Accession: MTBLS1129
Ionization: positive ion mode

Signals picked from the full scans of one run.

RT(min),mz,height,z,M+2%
7.85,363.183,1.3e4,1,-
7.85,494.316,1.0e4,-,-
7.85,351.224,6.8e3,-,-
7.85,167.988,5.7e3,-,-
7.85,218.148,4.2e3,-,-
7.85,600.396,4.0e3,-,-
7.85,766.551,8.6e3,-,-
7.86,98.961,2.2e4,-,-
7.86,457.351,4.9e3,1,-
7.87,355.068,8.0e3,-,-
7.87,248.055,3.8e3,-,-
7.87,99.513,1.4e4,-,-
7.87,473.262,1.1e4,-,-
7.87,371.103,9.4e3,-,-
7.87,539.347,8.5e3,-,-
7.87,282.277,4.2e3,-,-
7.88,142.988,6.9e3,-,-
7.88,100.510,5.8e3,-,-
7.88,165.989,1.3e4,-,-
7.89,91.505,1.8e4,-,-
7.89,140.996,1.6e4,-,-
7.89,605.547,5.5e3,-,-
7.89,145.953,4.7e3,-,-
7.89,91.008,4.1e3,-,-
7.89,69.994,5.2e3,-,-
7.89,400.303,4.3e3,-,-
7.89,495.244,3.6e3,-,-
7.90,460.268,4.1e3,-,-
7.90,143.958,1.1e4,-,-
7.91,229.139,8.6e3,-,-
7.91,813.684,7.2e3,-,-
7.91,384.307,4.1e3,-,-
7.91,516.384,6.7e3,-,-
7.91,163.100,4.6e3,-,-
7.92,125.085,2.0e4,-,-
7.92,472.360,9.1e3,-,-
7.92,359.238,6.9e3,-,-
7.92,236.070,6.6e3,-,-
7.92,230.141,4.3e3,-,-
7.93,428.334,1.0e4,1,-
7.93,665.470,9.8e3,-,-
7.93,565.363,7.5e3,1,-
7.93,247.167,4.5e3,-,-
7.93,653.320,1.5e4,1,8
7.93,111.091,5.6e3,-,-
7.93,560.407,4.9e3,-,-
7.93,89.506,4.0e3,-,-
7.94,184.985,1.8e4,-,-
7.94,472.366,9.3e3,-,-
7.94,100.956,8.5e3,-,-
7.94,282.281,3.8e3,-,-
7.94,876.563,3.6e3,-,-
7.94,261.130,9.5e3,-,-
7.94,186.980,6.9e3,-,-
7.94,824.557,6.4e3,-,-
7.94,836.659,4.3e3,-,-
7.95,667.562,8.1e3,1,-
7.95,218.151,4.3e3,-,-
7.95,190.107,3.9e3,-,-
7.95,284.910,3.8e3,-,-
7.96,236.073,6.2e3,-,-
7.96,718.577,5.4e3,-,-
7.96,604.440,3.9e3,-,-
7.96,357.137,7.3e3,-,-
7.96,604.432,3.7e3,-,-
7.96,799.541,3.6e3,-,-
7.97,322.346,8.8e3,1,-
7.97,824.548,6.6e3,-,-
7.97,865.519,5.3e3,-,-
7.97,516.573,4.6e3,-,-
7.97,814.688,3.9e3,-,-
7.97,882.493,3.7e3,1,-
7.97,554.300,3.6e3,-,-
7.98,623.309,8.4e3,-,-
7.98,536.403,4.5e3,-,-
7.98,124.202,3.6e3,-,-
7.99,709.493,5.0e3,1,-
7.99,340.353,4.1e3,-,-
7.99,515.364,3.8e3,-,-
8.00,491.369,5.3e3,-,-
8.00,561.414,1.1e4,1,-
8.00,445.335,5.2e3,-,-
8.00,745.599,5.1e3,-,-
8.00,565.353,4.5e3,-,-
8.01,332.330,1.7e4,-,-
8.01,389.198,1.6e4,1,40
8.01,393.212,1.2e4,-,-
8.01,241.883,1.2e4,-,-
8.01,280.095,9.0e3,-,-
8.01,310.307,7.8e3,-,-
8.01,445.231,7.3e3,1,-
8.01,377.241,2.3e4,1,-
8.01,564.340,8.2e3,-,-
8.01,387.196,5.2e3,1,-
8.01,466.535,4.0e3,-,-
8.02,444.332,2.0e4,-,-
8.02,732.552,1.8e4,-,-
8.02,762.589,1.6e4,-,-
8.02,518.356,1.5e4,1,-
8.02,734.566,1.2e4,-,-
